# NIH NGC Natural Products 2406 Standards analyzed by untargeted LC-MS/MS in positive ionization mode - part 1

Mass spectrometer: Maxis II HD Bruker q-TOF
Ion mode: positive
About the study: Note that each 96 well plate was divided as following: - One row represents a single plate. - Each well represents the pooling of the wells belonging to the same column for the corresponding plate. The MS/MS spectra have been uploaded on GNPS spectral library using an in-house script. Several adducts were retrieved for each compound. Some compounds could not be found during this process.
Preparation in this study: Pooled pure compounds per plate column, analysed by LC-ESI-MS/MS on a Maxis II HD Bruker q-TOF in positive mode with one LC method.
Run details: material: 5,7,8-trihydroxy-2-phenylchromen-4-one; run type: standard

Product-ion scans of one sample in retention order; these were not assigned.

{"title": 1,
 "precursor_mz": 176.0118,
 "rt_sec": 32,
 "masses": [95.011, 86.006, 116.008, 104.014, 146.007, 86.992, 107.001, 125.015, 76.998, 102.956, 88.002, 78.986, 118.994, 95.998, 152.996, 105.015, 126.013, 87.084],
 "heights": [100, 38, 31, 26, 13, 8, 7, 5, 4, 3, 3, 3, 3, 3, 3, 3, 3, 3]}

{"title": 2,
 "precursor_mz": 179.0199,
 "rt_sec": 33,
 "masses": [101.004, 159.010, 140.012, 142.974, 101.086, 118.994, 143.986, 143.009, 99.004, 158.879, 160.009],
 "heights": [100, 79, 20, 20, 11, 10, 9, 8, 7, 7, 6]}

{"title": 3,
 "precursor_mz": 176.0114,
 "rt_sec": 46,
 "masses": [95.010, 104.015, 86.005, 86.995, 116.007, 77.001, 146.010, 107.007, 88.005, 108.020, 76.021, 108.997, 125.011, 97.005, 118.004, 85.981, 77.989, 100.985],
 "heights": [100, 58, 55, 30, 16, 11, 8, 7, 7, 7, 6, 6, 6, 6, 5, 5, 5, 5]}

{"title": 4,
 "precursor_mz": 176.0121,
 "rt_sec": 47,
 "masses": [95.011, 116.007, 86.006, 104.015, 96.001, 77.003, 107.002, 125.013, 83.081, 105.092, 109.019, 109.993, 79.026, 89.992, 99.988, 101.111, 129.007, 92.005],
 "heights": [100, 55, 50, 28, 21, 14, 11, 9, 6, 6, 5, 5, 5, 4, 4, 4, 4, 3]}

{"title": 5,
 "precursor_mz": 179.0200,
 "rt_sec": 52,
 "masses": [101.004, 159.007, 142.968, 111.009, 143.982, 116.007, 124.967],
 "heights": [100, 18, 16, 11, 9, 7, 5]}

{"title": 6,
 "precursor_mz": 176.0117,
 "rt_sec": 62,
 "masses": [95.011, 104.016, 86.004, 146.008, 125.012, 116.006, 77.989, 95.999, 77.000, 97.002, 107.003, 137.000, 87.006, 99.990, 78.990, 130.033, 86.990, 100.935],
 "heights": [100, 56, 41, 25, 23, 15, 11, 11, 11, 10, 9, 6, 6, 6, 5, 5, 4, 2]}

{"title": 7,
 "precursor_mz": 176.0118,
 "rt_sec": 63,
 "masses": [95.010, 116.005, 86.005, 104.016, 96.003, 86.993, 76.998, 106.996, 146.007, 81.999, 116.989, 97.010, 102.952, 87.997, 125.011, 94.971, 137.000, 74.978],
 "heights": [100, 51, 31, 21, 16, 11, 10, 8, 7, 6, 5, 5, 5, 5, 5, 5, 5, 4]}

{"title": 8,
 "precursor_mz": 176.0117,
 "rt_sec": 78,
 "masses": [95.009, 116.008, 86.001, 86.994, 107.002, 104.007, 76.999, 77.990, 146.009, 96.008, 108.009, 97.997, 94.115, 75.087, 118.000, 97.000, 94.974, 125.012],
 "heights": [100, 23, 20, 11, 10, 10, 9, 7, 7, 6, 6, 4, 4, 4, 3, 3, 3, 3]}

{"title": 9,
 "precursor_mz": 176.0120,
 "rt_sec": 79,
 "masses": [95.009, 86.005, 104.015, 116.006, 95.998, 146.005, 106.999, 86.998, 109.983, 100.980, 125.011, 87.996, 103.977, 99.006, 138.975, 95.069, 139.132, 107.124],
 "heights": [100, 46, 32, 30, 11, 9, 9, 7, 7, 5, 5, 4, 4, 3, 3, 3, 2, 2]}

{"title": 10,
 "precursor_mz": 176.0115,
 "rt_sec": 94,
 "masses": [95.009, 86.004, 116.006, 104.016, 86.995, 96.009, 146.006, 77.000, 77.989, 105.008, 79.022, 117.010, 109.988, 87.999, 78.987, 103.992, 117.914, 125.012],
 "heights": [100, 65, 56, 46, 31, 27, 20, 16, 14, 10, 9, 8, 7, 7, 7, 6, 6, 5]}

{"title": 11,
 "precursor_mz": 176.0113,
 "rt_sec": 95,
 "masses": [95.010, 104.016, 86.004, 116.005, 94.992, 76.997, 146.006, 77.989, 96.999, 107.002, 86.994, 116.997, 79.982, 118.948],
 "heights": [100, 68, 34, 33, 13, 12, 11, 7, 7, 7, 6, 6, 5, 4]}

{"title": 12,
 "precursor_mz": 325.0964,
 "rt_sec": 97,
 "masses": [163.040, 186.999, 237.010, 168.915, 159.008, 125.005, 157.995, 225.010, 143.011, 290.756, 226.029, 175.009, 79.022, 246.996, 153.898],
 "heights": [100, 24, 20, 17, 13, 13, 13, 12, 10, 10, 10, 10, 9, 8, 8]}

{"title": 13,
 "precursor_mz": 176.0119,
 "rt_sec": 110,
 "masses": [95.010, 86.004, 116.006, 104.014, 76.999, 86.993, 96.002, 125.012, 146.002, 107.000, 79.023, 98.986, 137.007, 109.988, 100.983, 117.003, 99.007, 96.054],
 "heights": [100, 62, 47, 31, 12, 10, 9, 9, 7, 7, 5, 4, 4, 4, 3, 3, 3, 3]}

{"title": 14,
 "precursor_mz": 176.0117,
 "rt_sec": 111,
 "masses": [95.010, 116.007, 104.013, 125.014, 86.006, 76.998, 96.002, 107.005, 146.012, 77.989, 116.993, 105.012, 96.034, 100.000, 86.994, 99.007, 103.964, 79.981],
 "heights": [100, 33, 30, 22, 21, 20, 17, 13, 13, 11, 6, 5, 5, 4, 4, 4, 4, 3]}

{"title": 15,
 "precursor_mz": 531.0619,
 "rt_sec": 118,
 "masses": [153.020, 305.001, 263.005, 323.010, 245.000, 226.987, 286.992, 208.977, 182.998, 449.078, 154.025, 190.963, 201.007, 283.020, 487.027, 505.035, 383.016, 523.042],
 "heights": [100, 28, 25, 25, 22, 14, 10, 6, 5, 5, 4, 4, 4, 4, 3, 3, 3, 3]}

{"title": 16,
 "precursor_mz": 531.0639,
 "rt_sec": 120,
 "masses": [153.019, 263.009, 323.011, 304.998, 244.999, 286.995, 226.988, 368.034, 449.066, 377.035, 154.024, 306.010, 365.000, 208.980, 190.962, 487.018, 523.041, 505.029],
 "heights": [100, 23, 15, 15, 10, 9, 9, 6, 6, 5, 5, 5, 4, 4, 3, 2, 2, 2]}

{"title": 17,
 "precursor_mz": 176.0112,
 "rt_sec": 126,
 "masses": [95.010, 86.004, 104.015, 116.007, 76.999, 86.994, 125.013, 146.006, 96.009, 77.989, 79.022, 84.003, 118.994, 107.992, 95.060, 87.901, 98.000, 96.997],
 "heights": [100, 40, 20, 17, 14, 12, 11, 10, 10, 6, 5, 3, 3, 3, 2, 2, 2, 2]}

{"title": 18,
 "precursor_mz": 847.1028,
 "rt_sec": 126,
 "masses": [153.019, 675.053, 449.075, 226.987, 154.023, 487.013, 676.057, 208.977, 505.046, 190.968, 244.997, 237.043, 450.081, 360.985, 619.085, 827.053, 657.043, 155.028],
 "heights": [100, 34, 17, 11, 10, 9, 8, 8, 7, 7, 6, 6, 6, 5, 5, 4, 4, 4]}

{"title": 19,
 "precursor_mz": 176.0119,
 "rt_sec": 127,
 "masses": [95.010, 86.005, 116.007, 104.015, 96.005, 146.009, 77.000, 86.996, 117.997, 105.016, 125.015, 78.014, 137.003, 100.983, 77.024, 156.990, 102.953, 96.134],
 "heights": [100, 40, 28, 26, 17, 16, 13, 13, 5, 3, 3, 3, 3, 3, 2, 2, 2, 2]}

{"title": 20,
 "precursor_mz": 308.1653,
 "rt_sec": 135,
 "masses": [249.118, 74.928, 231.107, 147.081, 163.052, 193.117, 165.093, 291.134, 159.085, 152.940, 133.098, 189.091, 111.040, 188.969, 244.101, 148.053, 137.070, 95.043],
 "heights": [100, 69, 54, 50, 50, 46, 44, 40, 38, 34, 32, 28, 28, 28, 27, 27, 27, 26]}

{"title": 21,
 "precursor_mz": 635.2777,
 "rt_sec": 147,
 "masses": [165.055, 151.040, 225.074, 151.113, 107.087, 95.050, 133.101, 301.075, 193.051, 166.057, 95.085, 183.064, 361.167, 121.102, 123.117, 105.071, 134.107, 167.109],
 "heights": [100, 38, 20, 16, 15, 11, 11, 8, 8, 7, 7, 6, 4, 4, 3, 3, 3, 2]}

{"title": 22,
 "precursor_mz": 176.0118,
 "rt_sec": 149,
 "masses": [95.010, 86.004, 104.015, 116.007, 86.994, 95.999, 76.999, 125.009, 146.004, 137.002, 97.996, 86.111, 96.997, 92.941, 103.956, 118.002, 133.081, 120.992],
 "heights": [100, 47, 33, 22, 14, 12, 11, 11, 7, 6, 5, 4, 3, 3, 3, 3, 3, 3]}

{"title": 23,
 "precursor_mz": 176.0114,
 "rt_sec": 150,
 "masses": [95.010, 116.006, 104.015, 86.003, 125.011, 86.993, 77.000, 107.002, 79.024, 96.010, 105.014, 146.008, 107.993, 129.011, 118.944, 137.001, 103.962, 121.034],
 "heights": [100, 38, 31, 25, 18, 12, 12, 8, 7, 6, 5, 4, 4, 3, 3, 3, 3, 3]}

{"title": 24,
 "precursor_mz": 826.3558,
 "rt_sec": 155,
 "masses": [646.288, 254.102, 165.055, 664.299, 178.088, 222.077, 151.039, 422.218, 204.067, 176.071, 647.292, 210.115, 632.272, 133.102, 123.045, 166.058, 95.086, 151.113],
 "heights": [100, 85, 84, 74, 67, 61, 48, 42, 36, 31, 25, 23, 22, 20, 20, 18, 17, 17]}

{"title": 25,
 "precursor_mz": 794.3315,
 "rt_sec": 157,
 "masses": [222.077, 165.056, 178.086, 614.260, 390.193, 151.039, 632.271, 204.066, 133.102, 600.244, 121.101, 615.266, 176.070, 107.087, 151.111, 190.051, 179.089, 633.278],
 "heights": [100, 65, 62, 60, 44, 42, 38, 35, 24, 20, 18, 17, 16, 13, 11, 11, 11, 10]}

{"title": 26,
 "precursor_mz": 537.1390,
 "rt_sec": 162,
 "masses": [399.116, 339.115, 417.126, 381.107, 400.122, 459.122, 321.106, 340.116, 303.096, 283.046, 257.032, 285.080, 418.128, 460.121, 357.124, 225.014, 363.086, 295.125],
 "heights": [100, 73, 40, 33, 26, 21, 18, 14, 12, 10, 7, 7, 6, 6, 5, 5, 5, 5]}

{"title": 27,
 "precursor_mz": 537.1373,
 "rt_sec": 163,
 "masses": [339.112, 417.128, 399.114, 459.122, 283.052, 303.092, 357.116, 321.102, 418.129, 265.042, 381.109, 203.036, 322.107, 277.107, 269.035, 477.135, 285.083, 284.059],
 "heights": [100, 97, 67, 30, 25, 22, 19, 17, 15, 14, 13, 12, 10, 9, 8, 8, 8, 7]}

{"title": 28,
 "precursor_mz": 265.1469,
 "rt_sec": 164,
 "masses": [173.060, 147.081, 165.058, 91.054, 151.040, 132.056, 121.067, 155.064, 191.070, 107.049, 128.061, 145.064, 133.029, 119.087, 149.051, 179.072, 117.069, 133.068],
 "heights": [100, 76, 59, 29, 26, 22, 20, 19, 19, 17, 17, 14, 11, 10, 8, 8, 7, 7]}

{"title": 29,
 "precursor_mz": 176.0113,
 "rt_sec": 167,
 "masses": [95.009, 86.004, 104.016, 116.006, 146.010, 77.000, 125.012, 86.996, 118.001, 87.995, 96.004, 77.989, 123.017, 74.980, 99.009, 97.996, 106.999, 117.008],
 "heights": [100, 49, 27, 17, 16, 15, 12, 8, 6, 6, 6, 5, 4, 4, 4, 3, 3, 3]}

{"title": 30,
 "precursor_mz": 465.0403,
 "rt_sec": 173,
 "masses": [345.035, 363.044, 327.022, 405.032, 309.011, 387.039, 364.042, 283.967, 156.086, 357.016, 165.053, 97.100, 317.031, 111.088, 328.026, 346.005, 391.067, 271.068],
 "heights": [100, 81, 35, 31, 28, 22, 15, 12, 11, 10, 10, 9, 8, 8, 8, 8, 7, 4]}

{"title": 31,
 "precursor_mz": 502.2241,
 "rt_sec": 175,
 "masses": [274.120, 292.132, 205.062, 275.122, 262.118, 70.066, 484.214, 293.132, 150.069, 152.074, 134.062, 177.049, 95.086, 207.064, 190.107, 222.087, 193.062, 149.126],
 "heights": [100, 56, 19, 15, 11, 9, 4, 4, 3, 3, 3, 2, 2, 2, 2, 2, 2, 2]}

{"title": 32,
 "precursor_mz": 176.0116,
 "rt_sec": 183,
 "masses": [95.010, 104.015, 86.005, 116.007, 125.011, 86.994, 95.999, 107.000, 77.988, 119.919, 82.004, 97.006, 94.978, 77.002, 90.863, 77.040, 117.004, 147.010],
 "heights": [100, 29, 26, 21, 15, 13, 8, 7, 7, 5, 4, 4, 4, 4, 3, 2, 2, 2]}

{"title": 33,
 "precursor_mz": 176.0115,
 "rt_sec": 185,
 "masses": [95.009, 86.005, 104.015, 116.006, 146.008, 86.993, 106.999, 125.005, 76.999, 77.987, 137.001, 87.999, 74.015, 73.981, 74.980, 118.992, 99.002, 104.996],
 "heights": [100, 39, 34, 28, 26, 12, 10, 9, 8, 8, 6, 5, 5, 4, 3, 3, 3, 3]}

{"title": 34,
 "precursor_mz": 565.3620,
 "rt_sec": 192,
 "masses": [79.022, 405.321, 451.320, 433.308, 95.086, 131.087, 545.329, 189.165, 545.834, 546.350, 119.085, 407.295, 121.102, 408.336, 159.117, 201.166, 229.052, 133.099],
 "heights": [100, 25, 20, 19, 16, 16, 14, 14, 13, 11, 11, 11, 10, 10, 10, 10, 8, 8]}

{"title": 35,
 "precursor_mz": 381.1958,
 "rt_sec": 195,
 "masses": [149.096, 381.194, 313.143, 349.165, 331.158, 285.150, 119.086, 303.157, 275.169, 107.088, 185.132, 147.083, 247.134, 269.167, 155.091, 259.168, 161.057, 151.040],
 "heights": [100, 66, 54, 52, 41, 38, 37, 32, 31, 28, 28, 26, 25, 22, 22, 22, 21, 21]}

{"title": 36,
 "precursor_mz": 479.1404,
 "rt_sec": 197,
 "masses": [271.062, 283.062, 479.139, 272.062, 209.081, 149.062, 191.074, 181.013, 137.064, 167.072, 163.079, 223.099, 284.068, 253.043, 397.113, 199.024, 123.008, 282.944],
 "heights": [100, 25, 17, 11, 9, 7, 4, 4, 4, 3, 2, 2, 2, 2, 1, 1, 1, 1]}

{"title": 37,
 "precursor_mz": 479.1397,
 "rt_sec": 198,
 "masses": [271.061, 283.059, 209.082, 479.139, 149.060, 272.068, 137.059, 167.070, 181.013, 253.055, 191.071, 284.063, 91.055, 119.053, 150.062, 205.092, 255.063, 125.061],
 "heights": [100, 36, 16, 16, 15, 7, 6, 5, 5, 5, 5, 4, 4, 3, 3, 3, 2, 2]}

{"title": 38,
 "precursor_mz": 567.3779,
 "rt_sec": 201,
 "masses": [79.022, 453.333, 407.329, 189.163, 219.174, 159.114, 121.102, 191.141, 187.145, 205.159, 435.313, 201.166, 443.354, 215.177, 119.084, 454.329, 175.147, 147.117],
 "heights": [100, 67, 40, 35, 34, 29, 28, 26, 23, 23, 23, 22, 20, 20, 17, 17, 17, 16]}

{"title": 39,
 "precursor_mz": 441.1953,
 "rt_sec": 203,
 "masses": [285.114, 286.114, 173.055, 243.060, 135.045, 405.172, 146.009, 339.104, 197.067, 136.083, 189.023, 137.025, 109.065, 138.997, 275.136, 83.015, 95.010, 108.052],
 "heights": [100, 22, 17, 10, 10, 10, 9, 9, 9, 8, 8, 8, 8, 7, 7, 7, 7, 6]}

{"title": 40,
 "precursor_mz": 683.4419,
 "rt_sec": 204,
 "masses": [455.352, 143.108, 161.133, 473.354, 159.117, 437.339, 125.096, 491.369, 107.085, 133.100, 201.167, 189.164, 474.363, 195.135, 145.102, 147.116, 175.146, 173.134],
 "heights": [100, 59, 46, 41, 31, 30, 29, 28, 28, 19, 16, 15, 15, 15, 14, 13, 13, 12]}

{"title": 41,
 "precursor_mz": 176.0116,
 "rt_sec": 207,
 "masses": [95.009, 104.014, 116.006, 86.001, 76.994, 146.009, 77.988, 86.994, 79.023, 107.991, 88.883, 125.008, 107.000, 129.013, 100.983],
 "heights": [100, 38, 22, 21, 20, 12, 11, 9, 7, 5, 5, 5, 4, 4, 3]}

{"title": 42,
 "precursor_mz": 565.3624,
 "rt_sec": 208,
 "masses": [79.022, 441.340, 487.340, 423.325, 451.319, 119.083, 187.147, 175.149, 177.161, 442.334, 469.330, 249.191, 203.144, 191.143, 176.156, 163.151, 147.116, 185.139],
 "heights": [100, 80, 55, 41, 39, 37, 32, 25, 23, 22, 19, 19, 19, 17, 16, 16, 16, 15]}

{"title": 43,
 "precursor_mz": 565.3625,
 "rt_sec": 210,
 "masses": [79.021, 95.084, 147.118, 145.102, 81.070, 107.087, 423.328, 177.165, 249.194, 123.118, 175.151, 149.138, 451.307, 363.739, 119.060, 173.133, 187.151, 135.118],
 "heights": [100, 28, 24, 23, 23, 22, 21, 20, 20, 19, 18, 16, 15, 14, 14, 14, 13, 13]}

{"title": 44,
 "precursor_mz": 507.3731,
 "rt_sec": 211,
 "masses": [461.294, 489.285, 363.185, 443.279, 121.103, 133.100, 159.113, 119.085, 109.101, 435.327, 107.085, 147.116, 490.284, 149.135, 462.291, 415.283, 131.089, 191.108],
 "heights": [100, 56, 55, 29, 27, 20, 19, 19, 16, 16, 16, 15, 14, 13, 12, 12, 12, 11]}

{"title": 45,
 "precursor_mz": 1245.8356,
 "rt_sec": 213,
 "masses": [455.361, 125.098, 175.062, 109.104, 149.132, 437.332, 473.368, 441.337, 391.299, 456.353, 235.172, 311.196, 123.116, 161.133, 201.163, 255.211, 474.379, 309.261],
 "heights": [100, 76, 46, 39, 36, 30, 28, 28, 26, 25, 25, 21, 17, 17, 16, 16, 15, 15]}

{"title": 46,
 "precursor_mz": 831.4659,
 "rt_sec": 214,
 "masses": [175.061, 397.311, 79.022, 301.218, 85.029, 398.316, 115.041, 127.039, 129.055, 321.118, 109.103, 176.063, 313.217, 133.101, 205.123, 147.120, 195.141, 203.184],
 "heights": [100, 70, 49, 43, 27, 23, 14, 13, 12, 11, 10, 8, 8, 7, 6, 6, 6, 5]}

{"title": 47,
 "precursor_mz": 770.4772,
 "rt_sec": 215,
 "masses": [175.061, 397.313, 85.029, 398.314, 115.040, 189.165, 127.038, 176.065, 770.478, 301.212, 177.168, 135.115, 177.127, 161.136, 415.320, 201.168, 159.120, 147.119],
 "heights": [100, 86, 36, 31, 29, 26, 24, 22, 21, 15, 13, 13, 12, 11, 10, 10, 9, 9]}

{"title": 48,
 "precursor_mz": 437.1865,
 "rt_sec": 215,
 "masses": [387.147, 307.119, 377.164, 167.070, 388.155, 354.112, 145.105, 153.056, 311.094, 91.052, 284.073, 336.110, 265.099, 309.113, 111.082, 267.100, 107.087, 275.090],
 "heights": [100, 51, 36, 24, 22, 16, 15, 15, 14, 12, 12, 12, 11, 10, 10, 10, 10, 10]}

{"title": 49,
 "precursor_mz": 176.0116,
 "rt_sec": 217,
 "masses": [95.010, 86.005, 116.007, 104.015, 76.998, 146.008, 125.011, 107.002, 96.005, 86.993, 103.973, 97.004, 104.132, 87.992, 95.970],
 "heights": [100, 39, 29, 24, 13, 12, 7, 7, 5, 4, 4, 2, 2, 2, 2]}

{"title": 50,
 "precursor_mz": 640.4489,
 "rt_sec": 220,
 "masses": [391.287, 373.276, 413.304, 355.268, 395.305, 163.110, 233.155, 119.089, 392.293, 137.134, 95.083, 271.208, 337.261, 175.147, 197.133, 213.166, 439.364, 227.137],
 "heights": [100, 86, 75, 75, 33, 31, 28, 27, 26, 24, 24, 23, 21, 20, 20, 19, 19, 18]}

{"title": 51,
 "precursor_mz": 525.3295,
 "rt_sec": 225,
 "masses": [411.294, 429.303, 79.021, 393.283, 147.119, 133.102, 375.269, 119.086, 175.114, 207.142, 195.139, 430.309, 412.293, 107.086, 161.096, 181.127, 145.103, 203.146],
 "heights": [100, 98, 62, 46, 41, 34, 29, 25, 25, 24, 22, 22, 22, 21, 20, 19, 18, 18]}

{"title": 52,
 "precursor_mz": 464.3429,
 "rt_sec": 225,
 "masses": [411.289, 429.302, 393.281, 147.118, 133.102, 193.122, 119.087, 249.183, 207.137, 375.266, 235.172, 173.134, 159.118, 131.087, 187.145, 181.120, 217.157, 107.089],
 "heights": [100, 83, 72, 63, 56, 37, 33, 33, 32, 28, 27, 23, 21, 21, 19, 18, 18, 18]}

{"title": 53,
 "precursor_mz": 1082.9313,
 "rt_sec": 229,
 "masses": [355.155, 165.018, 299.093, 747.249, 765.258, 447.136, 429.128, 183.031, 356.157, 161.062, 766.265, 300.096, 709.193, 373.062, 748.246, 166.024, 221.086, 691.184],
 "heights": [100, 100, 77, 39, 37, 32, 20, 19, 18, 17, 16, 15, 15, 15, 11, 11, 10, 9]}

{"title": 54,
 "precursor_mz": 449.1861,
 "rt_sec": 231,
 "masses": [211.095, 205.088, 223.096, 193.086, 221.081, 239.092, 395.159, 113.061, 179.070, 169.049, 413.157, 206.094, 177.096, 197.081, 212.098, 153.057, 343.125, 333.134],
 "heights": [100, 38, 37, 36, 26, 20, 16, 13, 13, 12, 12, 10, 9, 9, 9, 8, 8, 8]}

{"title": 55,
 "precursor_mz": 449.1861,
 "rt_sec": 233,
 "masses": [211.094, 205.086, 239.092, 203.074, 223.103, 190.078, 169.054, 123.082, 343.144, 413.154, 431.172, 236.098, 137.057, 119.082, 221.090, 81.071, 123.047, 122.102],
 "heights": [100, 65, 47, 24, 24, 15, 14, 13, 13, 13, 12, 11, 11, 10, 10, 10, 10, 9]}

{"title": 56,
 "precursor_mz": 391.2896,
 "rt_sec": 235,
 "masses": [355.262, 107.088, 119.085, 337.253, 231.175, 121.099, 133.101, 109.101, 135.118, 105.069, 189.130, 373.277, 135.079, 356.261, 213.164, 173.131, 199.152, 313.253],
 "heights": [100, 81, 61, 57, 55, 50, 47, 44, 35, 31, 31, 31, 29, 29, 29, 27, 27, 26]}

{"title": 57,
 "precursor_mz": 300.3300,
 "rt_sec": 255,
 "masses": [300.328, 282.320, 149.135, 205.195, 123.118, 240.270, 181.935, 107.082, 198.960],
 "heights": [100, 11, 10, 6, 4, 4, 3, 2, 2]}

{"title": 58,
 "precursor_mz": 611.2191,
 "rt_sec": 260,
 "masses": [510.149, 509.141, 551.192, 289.111, 263.092, 491.137, 257.080, 271.096, 579.180, 219.029, 473.120, 290.113, 492.141, 445.134, 593.195, 349.131, 511.166, 417.140],
 "heights": [100, 65, 37, 25, 20, 18, 14, 13, 13, 11, 11, 9, 8, 8, 8, 8, 7, 7]}

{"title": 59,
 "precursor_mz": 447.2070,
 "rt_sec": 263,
 "masses": [211.096, 237.115, 223.097, 205.086, 193.086, 219.104, 177.093, 212.100, 149.060, 137.060, 225.112, 169.053, 153.054, 195.066, 83.013, 447.203, 147.080, 121.065],
 "heights": [100, 62, 46, 43, 29, 28, 19, 18, 18, 16, 15, 14, 8, 6, 6, 6, 5, 5]}

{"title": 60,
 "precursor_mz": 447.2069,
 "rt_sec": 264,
 "masses": [211.099, 237.111, 219.105, 165.090, 137.060, 193.088, 223.100, 205.085, 225.113, 212.100, 151.078, 169.052, 153.055, 204.074, 163.072, 177.093, 125.060, 177.059],
 "heights": [100, 33, 29, 17, 17, 16, 15, 11, 6, 6, 6, 5, 5, 4, 4, 4, 4, 3]}

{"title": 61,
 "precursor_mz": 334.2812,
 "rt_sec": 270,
 "masses": [256.263, 79.022, 88.076, 257.267, 97.100, 130.128, 257.218, 83.088, 259.090, 81.017, 101.952, 205.086, 255.208],
 "heights": [100, 27, 14, 7, 4, 4, 4, 3, 3, 3, 2, 2, 2]}

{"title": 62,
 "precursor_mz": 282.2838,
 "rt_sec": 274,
 "masses": [247.243, 265.253, 135.116, 100.075, 114.093, 109.101, 97.066, 91.055, 137.129, 149.133, 223.208, 97.101, 181.156, 79.055, 191.179, 82.074, 139.110, 85.044],
 "heights": [100, 90, 57, 42, 38, 38, 37, 28, 27, 25, 25, 25, 24, 22, 22, 21, 18, 18]}

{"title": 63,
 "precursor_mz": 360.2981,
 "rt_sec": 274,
 "masses": [79.021, 282.280, 265.257, 83.080, 283.281, 111.118, 100.078, 135.118, 125.098, 80.026, 277.035, 156.139, 114.089, 163.076, 71.087, 91.055, 149.133, 223.208],
 "heights": [100, 56, 12, 10, 9, 9, 8, 7, 7, 6, 6, 6, 6, 5, 5, 5, 5, 4]}

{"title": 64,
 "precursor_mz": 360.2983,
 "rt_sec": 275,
 "masses": [79.021, 282.286, 283.283, 247.240, 109.105, 153.967, 95.088, 151.152, 80.025, 153.126, 264.265, 114.096, 265.254, 97.100, 120.078],
 "heights": [100, 14, 14, 14, 9, 9, 8, 8, 8, 8, 8, 7, 7, 5, 5]}

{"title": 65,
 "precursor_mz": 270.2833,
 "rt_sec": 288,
 "masses": [123.007, 210.201, 103.055, 122.988],
 "heights": [100, 46, 31, 25]}

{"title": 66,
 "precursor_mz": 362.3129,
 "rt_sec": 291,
 "masses": [284.296, 285.296, 79.022, 88.076, 116.108, 83.088, 85.083, 81.008, 74.060, 106.955, 284.176, 162.948, 86.061, 138.107, 80.023, 109.103, 284.977, 95.087],
 "heights": [100, 24, 17, 5, 2, 2, 2, 2, 1, 1, 1, 1, 1, 1, 1, 1, 1, 1]}

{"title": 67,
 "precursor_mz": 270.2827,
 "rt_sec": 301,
 "masses": [270.281, 123.012, 95.013, 115.058, 228.120, 129.969, 151.052, 164.970],
 "heights": [100, 10, 6, 4, 4, 3, 3, 2]}

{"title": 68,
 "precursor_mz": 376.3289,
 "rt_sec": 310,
 "masses": [79.022, 298.312, 299.312, 298.273, 300.316, 232.906, 169.007, 97.031, 284.299, 80.025],
 "heights": [100, 86, 20, 12, 2, 2, 2, 1, 1, 1]}

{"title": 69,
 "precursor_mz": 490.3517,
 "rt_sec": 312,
 "masses": [361.195, 473.321, 417.258, 305.132, 249.069, 362.200, 418.263, 474.322, 306.131, 250.073, 173.036, 147.119, 473.245, 307.134, 132.096, 176.963, 361.122, 91.053],
 "heights": [100, 70, 68, 59, 54, 18, 14, 10, 7, 7, 4, 3, 2, 2, 2, 1, 1, 1]}

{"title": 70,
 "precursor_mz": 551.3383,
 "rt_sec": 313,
 "masses": [361.195, 473.320, 305.131, 417.255, 249.070, 362.197, 418.261, 474.324, 306.135, 250.071, 173.038, 361.144, 363.207, 361.253, 361.104, 147.116, 473.421, 161.135],
 "heights": [100, 98, 68, 66, 54, 23, 22, 21, 9, 8, 5, 4, 3, 3, 3, 2, 2, 2]}

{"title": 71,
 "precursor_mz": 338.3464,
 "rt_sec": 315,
 "masses": [321.313, 86.061, 135.117, 139.112, 142.125, 282.282, 97.100, 219.207, 93.068, 84.086, 177.161, 303.303, 95.087, 128.110, 254.249, 184.171, 156.142, 320.342],
 "heights": [100, 52, 51, 48, 37, 35, 35, 34, 34, 31, 31, 30, 29, 28, 27, 26, 24, 24]}

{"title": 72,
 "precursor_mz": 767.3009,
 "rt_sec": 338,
 "masses": [521.181, 493.186, 557.205, 503.174, 539.194, 522.184, 211.098, 329.101, 223.096, 749.270, 469.151, 205.087, 423.148, 313.106, 504.171, 558.209, 451.139, 540.193],
 "heights": [100, 44, 36, 34, 31, 29, 24, 19, 14, 14, 14, 14, 13, 11, 11, 10, 9, 9]}

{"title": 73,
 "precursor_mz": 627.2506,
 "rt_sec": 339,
 "masses": [417.156, 197.081, 209.081, 191.071, 405.155, 205.086, 223.097, 418.159, 198.085, 179.071, 221.081, 210.086, 203.069, 149.062, 406.158, 163.076, 347.110, 224.100],
 "heights": [100, 92, 86, 47, 32, 24, 20, 15, 11, 8, 7, 7, 7, 6, 6, 3, 3, 3]}

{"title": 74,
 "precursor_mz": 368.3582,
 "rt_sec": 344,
 "masses": [282.320, 144.103, 79.056, 368.355, 308.327, 83.080, 170.929, 280.305, 172.964, 283.329, 326.338, 154.944],
 "heights": [100, 17, 14, 12, 10, 10, 9, 9, 8, 7, 7, 6]}
